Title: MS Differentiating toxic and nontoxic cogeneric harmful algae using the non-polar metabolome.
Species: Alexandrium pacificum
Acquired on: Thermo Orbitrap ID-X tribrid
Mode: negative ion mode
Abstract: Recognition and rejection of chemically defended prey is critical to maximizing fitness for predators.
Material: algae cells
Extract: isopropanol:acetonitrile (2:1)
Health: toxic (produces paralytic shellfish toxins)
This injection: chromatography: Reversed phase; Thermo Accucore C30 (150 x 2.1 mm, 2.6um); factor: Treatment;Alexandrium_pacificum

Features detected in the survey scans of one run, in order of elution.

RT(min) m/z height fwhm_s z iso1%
6.52 955.725 1.3e5 3 1 71
6.52 1011.671 1.2e5 11 - -
6.52 721.599 1.2e5 3 - -
6.52 967.689 1.2e5 7 - -
6.52 963.715 1.1e5 5 - -
6.53 961.638 3.5e5 3 1 60
6.53 907.602 3.2e5 4 1 54
6.53 885.683 2.8e5 4 1 72
6.53 835.590 2.1e5 3 - -
6.53 708.547 1.6e5 3 - -
6.53 593.551 1.3e5 16 - -
6.53 435.007 1.2e5 32 - -
6.54 1349.819 1.9e5 4 1 63
6.54 549.527 1.8e5 11 1 46
6.54 911.699 1.6e5 3 1 78
6.54 479.091 1.6e5 23 - -
6.54 1013.686 1.5e5 7 - -
6.54 565.556 1.4e5 20 - -
6.54 1099.713 1.1e5 4 1 89
6.55 299.099 6.9e5 25 1 12
6.55 719.532 2.8e5 4 - -
6.55 605.551 2.2e5 6 1 40
6.55 733.543 2.1e5 3 1 51
6.55 405.071 1.6e5 12 - -
6.55 276.992 1.3e5 57 - -
6.55 819.745 1.1e5 13 - -
6.55 673.526 1.1e5 2 - -
6.56 1395.348 7.1e5 3 1 128
6.56 1005.741 2.2e5 5 1 78
6.56 734.711 1.5e5 18 - -
6.56 777.734 1.4e5 13 - -
6.56 751.610 1.4e5 3 - -
6.57 1358.748 5.5e5 4 1 68
6.57 345.104 3.1e5 13 - -
6.57 757.693 2.1e5 4 1 50
6.57 763.719 2.1e5 10 1 56
6.58 170.833 1.9e5 9 - -
6.58 667.879 1.8e5 5 2 79
6.58 168.836 1.3e5 9 - -
6.58 710.594 3.2e5 4 1 46
6.58 961.715 2.0e5 4 1 79
6.58 1423.871 1.7e5 4 1 83
6.58 998.703 1.1e5 3 - -
6.59 1000.697 1.3e5 10 1 57
6.59 555.007 1.2e5 20 - -
6.61 737.594 4.7e5 4 1 44
6.61 1175.745 4.5e5 4 1 79
6.61 1123.747 1.7e5 5 1 97
6.61 1061.450 1.5e5 4 1 73
6.61 1324.766 1.2e5 3 1 69
6.61 845.688 1.2e5 4 - -
6.62 763.610 3.9e5 4 1 41
6.62 930.705 3.0e5 3 1 77
6.62 1063.449 2.1e5 5 1 67
6.62 999.694 2.0e5 9 - -
6.62 1359.879 1.7e5 3 1 83
6.62 783.600 1.3e5 4 1 49
6.62 923.720 1.3e5 6 - -
6.64 218.989 1.2e5 33 - -
6.65 1372.763 4.3e5 4 1 75
6.65 674.886 3.2e5 3 2 58
6.65 1565.963 2.8e5 146 - -
6.65 898.691 1.7e5 3 1 72
6.65 1437.886 1.7e5 4 1 90
6.65 1451.902 1.5e5 3 1 72
6.65 172.830 1.2e5 9 - -
6.66 704.583 3.7e5 3 1 56
6.66 805.632 3.0e5 3 1 62
6.66 777.662 2.6e5 3 1 57
6.66 733.708 2.4e5 25 - -
6.66 695.547 2.1e5 4 1 54
6.66 689.682 2.1e5 16 - -
6.66 851.677 1.6e5 8 1 56
6.66 1033.724 1.6e5 3 1 81
6.66 701.549 1.1e5 3 - -
6.67 825.662 4.0e5 7 1 66
6.67 1125.762 3.3e5 3 1 79
6.67 1073.731 2.6e5 4 1 74
6.67 1039.702 2.2e5 3 1 55
6.67 633.582 1.5e5 6 1 48
6.67 521.138 1.3e5 13 - -
6.67 989.731 1.3e5 4 1 49
6.67 1031.789 1.2e5 3 - -
6.68 1143.701 6.4e5 3 1 79
6.68 195.811 2.1e5 3 - -
6.68 803.750 2.0e5 22 1 60
6.69 231.932 2.3e5 6 - -
6.69 197.808 2.2e5 4 - -
6.69 719.692 2.1e5 17 1 58
6.69 924.707 1.8e5 4 1 66
6.70 1469.367 5.7e5 3 1 127
6.70 1409.894 2.9e5 3 - -
6.70 1039.746 1.9e5 4 1 82
6.70 971.720 1.3e5 9 1 96
6.71 799.646 4.5e5 6 1 56
6.71 1359.878 2.9e5 4 1 79
6.72 724.610 3.0e5 4 1 48
6.73 1868.444 5.8e5 3 1 155
6.73 946.692 4.7e5 4 1 50
6.73 1270.824 4.2e5 4 1 74
6.73 705.576 3.5e5 3 1 44
6.73 1021.736 1.9e5 4 1 83
6.73 975.694 1.6e5 8 1 60
6.73 1092.695 1.3e5 4 - -
6.73 995.720 1.2e5 19 1 59
6.74 1045.804 5.6e5 4 1 81
6.74 856.689 2.8e5 4 1 65
6.75 1103.745 3.6e5 3 1 66
6.75 791.750 1.1e5 10 - -
6.76 1001.697 6.2e5 3 1 69
6.76 827.678 4.4e5 4 1 68
6.76 901.549 2.1e5 3 1 65
6.76 1119.779 1.7e5 3 1 80
6.76 903.636 1.4e5 3 1 59
6.76 1063.702 1.2e5 4 - -
6.76 690.685 1.2e5 9 - -
6.77 1409.895 4.9e5 3 1 89
6.77 887.699 4.5e5 3 1 62
6.77 861.683 4.3e5 3 1 61
6.77 912.707 1.4e5 3 1 59
6.78 593.082 1.2e5 3 - -
6.78 785.575 1.2e5 4 1 53
6.79 1543.387 4.3e5 3 1 115
6.80 1281.831 3.5e5 4 1 80
6.80 1309.863 2.9e5 4 1 69
6.80 1033.724 2.7e5 4 1 63
6.80 1001.710 2.3e5 6 1 77
6.80 803.605 1.1e5 3 - -
6.81 905.640 2.3e5 4 1 56
6.82 1193.750 5.4e5 3 1 73
6.82 805.765 1.6e5 2 - -
6.82 944.741 1.6e5 3 1 75
6.82 938.722 1.1e5 3 1 50
6.82 593.587 1.7e5 9 - -
6.82 1005.756 1.6e5 3 1 81
6.82 855.703 1.5e5 8 - -
6.82 991.746 1.4e5 4 1 59
6.82 649.614 1.2e5 7 - -
6.82 643.533 1.1e5 4 - -
6.83 577.556 1.7e5 8 - -
6.83 1093.718 1.7e5 3 1 52
6.83 819.781 1.3e5 7 - -
6.83 738.625 1.2e5 4 - -
6.84 293.176 4.9e5 28 1 19
6.84 977.709 4.7e5 6 1 74
6.84 718.716 4.3e5 10 1 25
6.84 231.932 3.1e5 9 - -
6.84 158.975 2.5e5 7 - -
6.84 711.559 1.8e5 3 - -
6.84 647.598 1.7e5 4 1 51
6.84 701.549 1.6e5 3 - -
6.84 1266.068 1.6e5 2 - -
6.84 173.435 1.6e5 32 - -
6.84 495.479 1.5e5 12 1 43
6.84 817.766 1.5e5 5 - -
6.84 861.792 1.5e5 6 - -
6.84 831.781 1.3e5 9 - -
6.84 641.536 1.3e5 2 - -
6.84 957.683 1.3e5 6 1 81
6.84 818.769 1.2e5 5 - -
6.84 903.839 1.2e5 11 1 61
6.84 753.531 1.2e5 3 - -
6.84 963.671 1.2e5 7 - -
6.84 789.734 1.1e5 28 - -
6.84 832.785 1.1e5 11 - -
6.84 1292.068 1.1e5 2 1 104
6.84 773.739 1.1e5 5 - -
6.85 747.724 6.1e5 7 1 46
6.85 789.771 2.0e5 7 1 61
6.85 845.797 2.0e5 8 1 59
6.85 607.603 2.0e5 9 1 34
6.85 787.755 1.9e5 5 1 50
6.85 1196.842 1.8e5 4 1 72
6.85 914.731 1.6e5 3 1 87
6.85 509.495 1.6e5 18 1 43
6.85 805.656 1.6e5 3 - -
6.85 1191.783 1.4e5 3 - -
6.85 607.567 1.2e5 7 - -
6.85 523.511 1.1e5 7 - -
6.86 607.578 6.6e5 3 1 35
6.86 1183.768 5.4e5 3 1 82
6.86 1171.732 4.3e5 4 1 78
6.86 1617.404 3.7e5 3 1 134
6.86 775.755 2.8e5 11 1 51
6.86 591.572 1.4e5 5 1 45
6.86 661.614 1.3e5 6 1 42
6.86 1054.764 1.2e5 3 - -
6.87 1335.878 2.5e5 4 1 64
6.87 1177.793 2.0e5 3 1 82
6.87 170.833 1.2e5 7 - -
6.88 1128.781 4.4e5 3 - -
6.88 926.722 4.0e5 3 1 57
6.89 1222.857 4.4e5 3 1 66
6.89 1053.741 2.2e5 7 1 76
6.89 905.725 1.9e5 4 1 67
6.89 765.625 1.8e5 4 - -
6.89 803.608 1.1e5 3 - -
6.90 879.709 3.1e5 5 1 68
6.90 1077.762 3.0e5 4 1 64
6.90 1071.701 2.2e5 3 1 63
